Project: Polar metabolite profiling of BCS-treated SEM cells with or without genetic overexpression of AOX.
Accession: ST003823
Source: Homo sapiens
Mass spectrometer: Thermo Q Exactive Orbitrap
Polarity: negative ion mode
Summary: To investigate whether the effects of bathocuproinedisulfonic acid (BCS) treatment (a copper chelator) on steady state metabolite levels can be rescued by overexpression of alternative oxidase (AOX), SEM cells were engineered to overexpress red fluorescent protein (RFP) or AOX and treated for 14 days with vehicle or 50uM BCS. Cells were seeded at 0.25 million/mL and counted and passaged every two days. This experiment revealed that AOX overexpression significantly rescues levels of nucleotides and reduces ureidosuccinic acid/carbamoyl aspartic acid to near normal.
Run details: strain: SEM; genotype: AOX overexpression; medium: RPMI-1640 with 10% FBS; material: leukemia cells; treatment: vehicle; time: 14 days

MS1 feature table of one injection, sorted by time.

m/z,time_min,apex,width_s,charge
143.035,7.86,6.8e4,39,-
223.134,7.86,5.9e4,19,-
200.986,7.86,5.4e4,23,-
230.980,7.86,5.3e4,8,-
426.057,7.86,5.2e4,17,-
270.946,7.88,9.0e5,13,1
407.063,7.88,1.1e5,20,-
505.064,7.88,9.6e4,21,-
112.988,7.88,5.5e5,6,-
382.063,7.88,3.7e5,22,1
274.000,7.88,3.7e5,4,1
426.070,7.88,2.2e5,8,-
427.054,7.88,2.0e5,32,-
229.986,7.88,1.4e5,3,-
80.917,7.88,1.3e5,14,-
92.022,7.88,1.1e5,51,-
172.958,7.88,1.1e5,29,-
321.001,7.88,1.1e5,5,-
419.068,7.88,1.0e5,30,-
78.919,7.88,9.9e4,12,-
386.035,7.88,8.5e4,19,-
350.975,7.88,7.1e4,3,-
578.931,7.88,7.1e4,11,1
130.998,7.88,5.6e4,27,-
118.030,7.88,5.3e4,12,-
409.063,7.88,5.2e4,9,-
179.056,7.91,1.4e5,20,-
86.025,7.91,1.2e5,51,-
96.977,7.91,1.0e5,45,-
93.019,7.91,8.4e4,48,-
127.040,7.91,8.2e4,33,-
217.016,7.91,7.5e4,24,-
213.150,7.91,7.2e4,14,-
397.080,7.91,7.0e4,12,-
207.015,7.91,7.0e4,21,-
273.947,7.91,6.4e4,11,-
299.044,7.91,5.8e4,50,-
422.054,7.91,5.7e4,21,-
190.008,7.91,5.5e4,6,-
92.025,7.91,5.5e4,9,-
403.061,7.93,2.3e5,18,-
364.991,7.93,1.1e6,3,-
205.160,7.93,1.0e5,54,-
129.030,7.93,9.0e4,53,-
103.040,7.93,8.2e4,36,-
331.048,7.93,7.8e4,22,-
163.113,7.93,7.2e4,33,-
161.046,7.93,6.4e4,9,-
116.080,7.93,6.3e4,20,-
155.108,7.93,6.1e4,27,-
381.031,7.96,3.1e5,41,-
361.058,7.96,1.0e5,12,-
72.993,7.96,9.8e4,59,-
253.093,7.96,8.1e4,11,-
123.902,7.96,7.4e4,8,-
297.883,7.96,7.4e4,12,-
152.035,7.96,5.7e4,21,-
362.041,7.98,9.7e5,15,-
362.054,7.98,3.4e5,14,-
76.970,7.98,2.8e5,54,-
379.069,7.98,2.2e5,19,-
351.074,7.98,1.9e5,12,-
477.069,7.98,1.8e5,9,1
182.964,7.98,1.4e5,50,-
295.885,7.98,1.3e5,8,-
393.049,7.98,1.3e5,14,-
185.987,7.98,1.2e5,53,-
116.983,7.98,1.2e5,57,-
197.996,7.98,1.1e5,11,-
433.080,7.98,9.5e4,15,1
187.061,7.98,6.1e4,14,-
255.062,7.98,6.1e4,8,-
141.092,7.98,5.9e4,11,-
200.020,7.98,5.5e4,12,-
90.971,7.98,5.2e4,9,-
380.052,8.00,5.2e5,14,-
362.039,8.00,4.2e5,17,-
377.053,8.00,1.4e5,15,-
380.065,8.01,4.9e5,15,-
378.049,8.01,4.7e5,12,1
327.047,8.01,1.3e5,8,-
247.994,8.01,1.3e5,11,-
288.055,8.01,8.5e4,9,-
466.988,8.01,5.3e4,41,-
111.020,8.03,2.7e5,14,-
376.050,8.03,1.7e5,22,-
353.008,8.03,1.5e5,9,-
344.977,8.03,7.2e4,14,-
173.093,8.03,6.3e4,8,-
287.052,8.05,7.1e5,11,-
335.001,8.05,9.0e4,9,-
349.014,8.06,4.8e5,9,-
305.024,8.06,2.2e5,9,-
160.991,8.08,2.0e5,18,-
258.023,8.08,1.4e5,9,1
459.026,8.08,7.4e4,12,-
395.064,8.08,6.9e4,17,-
112.988,8.11,7.3e5,9,-
379.033,8.11,1.2e5,14,-
350.017,8.11,9.1e4,7,-
397.008,8.11,8.9e4,15,-
230.067,8.11,7.5e4,11,-
374.113,8.11,6.0e4,12,-
431.030,8.11,6.0e4,36,-
367.069,8.13,2.1e5,8,-
446.990,8.13,1.9e5,7,1
359.048,8.13,6.1e4,9,-
421.043,8.13,6.0e4,14,-
369.013,8.13,4.9e5,9,1
365.054,8.13,4.6e5,17,-
167.021,8.13,4.0e5,9,-
291.053,8.13,3.5e5,6,-
373.062,8.13,2.5e5,18,1
266.998,8.13,1.8e5,11,1
201.052,8.13,1.4e5,12,-
395.044,8.13,1.2e5,9,-
226.985,8.13,1.2e5,9,-
189.021,8.13,1.1e5,18,-
175.013,8.13,1.1e5,20,-
365.013,8.13,1.1e5,8,-
354.068,8.13,1.0e5,9,-
394.008,8.13,9.4e4,12,-
222.980,8.13,8.9e4,5,-
331.053,8.13,8.6e4,6,-
226.987,8.13,8.3e4,6,-
474.985,8.13,5.7e4,17,-
225.150,8.13,5.4e4,6,-
257.041,8.15,6.1e4,8,-
349.039,8.16,6.7e5,9,1
211.001,8.16,5.7e5,8,-
195.051,8.16,4.2e5,11,-
199.805,8.16,2.1e5,17,-
220.983,8.16,1.8e5,11,-
315.033,8.16,1.6e5,15,-
377.034,8.16,1.5e5,15,-
173.082,8.16,1.4e5,14,-
290.056,8.16,7.7e4,11,-
303.045,8.16,6.0e4,5,-
169.051,8.16,5.5e4,6,-
336.062,8.18,1.1e6,8,-
339.075,8.18,5.0e5,6,1
197.808,8.18,4.8e5,17,-
195.811,8.18,3.3e5,15,-
329.073,8.18,2.5e5,6,-
353.036,8.18,1.9e5,14,-
418.995,8.18,1.3e5,3,-
353.089,8.18,1.0e5,9,-
246.019,8.18,9.1e4,6,-
338.077,8.18,8.7e4,7,-
160.842,8.18,8.5e4,8,-
561.989,8.18,6.4e4,6,-
366.056,8.18,6.4e4,12,-
321.064,8.18,6.3e4,19,-
533.005,8.18,6.1e4,4,-
293.069,8.18,6.0e4,9,-
227.165,8.18,5.5e4,8,-
87.009,8.21,1.2e6,4,1
213.981,8.21,6.7e5,62,-
71.014,8.21,4.8e5,12,-
341.018,8.21,3.4e5,7,1
163.034,8.21,1.5e5,8,-
364.059,8.21,7.8e4,16,-
103.031,8.21,7.5e4,9,-
227.091,8.21,5.2e4,3,-
308.067,8.23,1.0e6,7,-
263.058,8.23,4.2e5,7,1
380.986,8.23,3.7e5,11,1
281.057,8.23,3.5e5,6,-
279.021,8.23,8.8e4,7,-
75.009,8.23,1.2e6,9,-
357.067,8.23,3.6e5,7,1
299.062,8.23,3.0e5,6,-
162.969,8.23,2.1e5,6,-
313.023,8.23,1.8e5,6,-
161.026,8.23,1.5e5,7,-
112.012,8.23,1.4e5,45,-
181.072,8.23,9.2e4,7,-
431.057,8.23,8.9e4,6,-
189.040,8.23,8.8e4,8,-
437.071,8.23,8.5e4,9,-
192.988,8.23,7.5e4,7,-
382.965,8.23,6.4e4,6,-
589.074,8.23,6.1e4,4,-
345.068,8.23,5.4e4,7,-
511.008,8.23,5.3e4,10,-
369.067,8.25,8.5e4,9,-
435.055,8.25,7.6e4,9,-
563.045,8.25,5.2e4,13,-
316.991,8.26,1.1e6,12,1
353.053,8.26,8.8e5,10,1
177.040,8.26,6.7e5,10,-
567.049,8.26,2.2e5,6,1
350.054,8.26,2.0e5,9,1
383.064,8.26,1.9e5,14,-
185.969,8.26,1.6e5,10,-
271.067,8.26,1.5e5,4,-
342.980,8.26,1.5e5,13,-
239.003,8.26,1.4e5,9,-
349.058,8.26,1.4e5,6,-
351.073,8.26,1.2e5,7,-
403.556,8.26,1.1e5,9,-
217.048,8.26,1.1e5,9,-
315.057,8.26,9.9e4,7,-
311.068,8.26,9.9e4,7,-
664.986,8.26,9.0e4,9,-
247.026,8.26,7.7e4,7,-
660.979,8.26,7.6e4,4,-
325.095,8.26,7.6e4,9,-
389.067,8.26,7.5e4,6,-
326.073,8.26,7.2e4,7,-
638.997,8.26,7.2e4,7,-
643.005,8.26,7.1e4,9,-
405.086,8.26,6.4e4,3,-
338.973,8.26,5.6e4,10,-
282.060,8.26,5.2e4,4,-
319.994,8.28,1.1e5,9,-
589.032,8.28,8.9e4,7,-
491.094,8.28,5.4e4,6,-
144.002,8.28,4.3e5,22,-
808.123,8.28,2.6e5,10,1
152.996,8.28,1.7e5,18,-
241.012,8.28,1.7e5,28,-
229.958,8.28,1.5e5,7,-
138.014,8.28,1.2e5,12,-
183.007,8.28,1.0e5,9,-
417.061,8.28,6.7e4,7,-
512.041,8.28,6.6e4,7,-
230.067,8.28,6.3e4,9,-
303.002,8.28,6.0e4,4,-
238.008,8.28,5.3e4,4,-
407.003,8.28,5.2e4,4,-
309.046,8.30,8.7e5,12,1
281.051,8.30,6.1e5,7,1
305.032,8.30,5.8e4,9,-
290.069,8.30,5.3e4,4,-
228.009,8.31,7.5e5,22,-
145.006,8.31,5.7e5,9,-
364.991,8.31,4.4e5,4,-
289.037,8.31,4.1e5,6,1
334.058,8.31,3.6e5,13,-
362.054,8.31,3.4e5,8,-
352.069,8.31,2.6e5,12,-
323.043,8.31,2.5e5,7,-
246.020,8.31,2.1e5,4,-
135.037,8.31,1.6e5,6,-
176.028,8.31,1.4e5,7,-
333.062,8.31,1.2e5,9,-
157.050,8.31,1.1e5,7,-
343.052,8.31,1.1e5,10,-
305.051,8.31,9.3e4,6,-
273.073,8.31,8.0e4,10,-
329.153,8.31,6.8e4,7,-
291.008,8.31,6.5e4,7,-
458.068,8.31,6.1e4,9,-
322.046,8.31,5.2e4,7,-
405.006,8.31,5.2e4,16,-
244.023,8.33,3.8e5,15,-
246.057,8.33,2.7e5,12,-
316.036,8.33,1.2e5,6,-
318.064,8.33,1.2e5,11,-
166.015,8.33,9.9e4,56,-
356.998,8.33,8.3e4,12,-
513.024,8.33,8.0e4,13,-
248.054,8.33,7.8e4,15,-
381.080,8.33,7.1e4,10,-
331.048,8.33,6.9e4,15,-
291.083,8.33,6.9e4,6,-
421.019,8.33,5.2e4,4,-
249.025,8.35,1.1e6,15,-
351.038,8.35,2.7e5,14,-
333.027,8.35,7.1e4,12,-
144.006,8.36,1.2e6,10,-
88.040,8.36,1.2e6,16,-
212.002,8.36,5.7e5,19,-
92.928,8.36,3.4e5,10,-
124.988,8.36,3.3e5,21,-
179.056,8.36,3.1e5,10,-
317.032,8.36,2.5e5,12,-
403.061,8.36,2.4e5,14,-
214.012,8.36,1.8e5,9,-
198.983,8.36,1.7e5,10,-
100.040,8.36,1.6e5,17,-
288.041,8.36,1.3e5,7,-
277.056,8.36,1.3e5,16,-
305.015,8.36,1.3e5,9,-
178.975,8.36,1.2e5,9,-
317.015,8.36,1.2e5,14,-
299.022,8.36,1.0e5,6,-
294.993,8.36,1.0e5,24,-
229.012,8.36,9.3e4,7,-
243.009,8.36,8.9e4,12,-
438.968,8.36,6.8e4,6,-
411.048,8.36,6.3e4,15,-
293.051,8.36,6.2e4,4,-
285.955,8.36,6.1e4,6,-
221.031,8.36,5.6e4,6,-
616.088,8.36,5.5e4,7,-
324.046,8.36,5.3e4,4,-
345.027,8.38,1.0e6,7,1
182.988,8.38,8.6e5,9,-
196.986,8.38,5.9e5,9,-
209.989,8.38,3.2e5,29,-
158.993,8.38,2.8e5,12,-
384.050,8.38,2.8e5,10,-
94.925,8.38,2.8e5,10,-
222.992,8.38,2.7e5,3,-
389.052,8.38,2.6e5,11,-
336.057,8.38,2.3e5,6,-
245.007,8.38,2.1e5,3,-
227.015,8.38,2.1e5,18,-
344.043,8.38,1.8e5,4,-
361.022,8.38,1.3e5,11,-
250.029,8.38,1.3e5,10,-
346.059,8.38,1.2e5,10,-
283.958,8.38,1.2e5,4,-
375.998,8.38,1.1e5,11,-
219.051,8.38,1.1e5,12,-
132.868,8.38,1.0e5,27,-
275.041,8.38,1.0e5,14,-
216.032,8.38,9.7e4,7,-
134.865,8.38,8.7e4,7,-
315.017,8.38,8.4e4,4,-
227.092,8.38,7.8e4,8,-
72.017,8.38,7.3e4,9,-
358.015,8.38,6.9e4,9,-
344.030,8.40,2.7e5,7,-
382.063,8.40,2.6e5,17,-
374.054,8.40,2.2e5,12,1
357.032,8.40,8.8e4,9,-
390.048,8.41,9.3e5,10,-
379.033,8.41,7.8e5,11,1
160.025,8.41,7.7e5,12,-
390.036,8.41,7.4e5,10,-
371.047,8.41,3.8e5,6,-
193.024,8.41,2.3e5,12,-
378.036,8.41,2.2e5,9,-
114.019,8.41,2.1e5,27,-
366.068,8.41,1.7e5,8,-
137.024,8.41,1.4e5,53,-
172.025,8.41,1.2e5,21,-
405.028,8.41,1.2e5,8,-
405.048,8.41,9.9e4,15,-
320.063,8.41,9.7e4,5,-
382.034,8.41,8.0e4,14,-
100.004,8.41,7.6e4,8,-
247.004,8.41,6.7e4,4,-
423.005,8.41,6.3e4,14,-
404.065,8.41,6.0e4,6,-
365.009,8.41,5.8e4,9,-
440.964,8.41,5.6e4,6,-
319.031,8.43,3.8e5,10,1
144.965,8.43,3.5e5,7,-
247.994,8.43,2.1e5,8,-
404.044,8.43,1.0e5,15,-
343.028,8.43,1.0e5,5,-
342.045,8.43,9.1e4,5,-
358.039,8.43,6.3e4,8,-
281.028,8.43,6.2e4,9,-
294.010,8.43,5.3e4,14,-
381.031,8.46,3.8e5,34,-
385.051,8.46,1.0e5,8,-
383.065,8.46,8.4e4,6,-
84.009,8.46,7.7e4,18,-
230.986,8.46,7.0e4,9,-
425.003,8.46,6.5e4,8,-
339.045,8.46,6.3e4,9,-
350.054,8.46,5.9e4,8,-
350.041,8.46,5.8e4,5,-
377.053,8.46,5.6e4,6,-
313.004,8.46,5.1e4,29,-
409.043,8.48,1.2e6,12,1
408.060,8.48,5.7e5,15,1
406.043,8.48,3.4e5,15,-
408.046,8.48,2.9e5,15,-
129.056,8.48,2.6e5,38,-
397.043,8.48,1.6e5,12,-
407.063,8.48,1.3e5,19,-
215.032,8.48,1.2e5,11,-
380.051,8.48,1.2e5,8,-
578.949,8.48,1.0e5,12,-
394.044,8.48,6.5e4,11,-
259.046,8.48,6.4e4,6,-
118.023,8.48,5.7e4,11,-
396.045,8.48,5.7e4,5,-
249.991,8.48,5.6e4,6,-
138.002,8.48,5.2e4,20,-
427.053,8.50,1.6e5,15,1
423.059,8.50,8.5e4,9,-
257.981,8.51,5.6e5,3,1
364.991,8.51,4.8e5,3,1
380.064,8.51,2.6e5,3,-
424.054,8.51,1.2e5,9,-
134.046,8.51,1.1e5,14,-
178.992,8.51,1.0e5,35,-
112.999,8.51,9.7e4,17,-
307.989,8.51,9.2e4,3,-
110.991,8.51,9.0e4,24,-
135.971,8.51,8.8e4,27,-
148.994,8.51,8.7e4,21,-
426.937,8.51,7.9e4,3,-
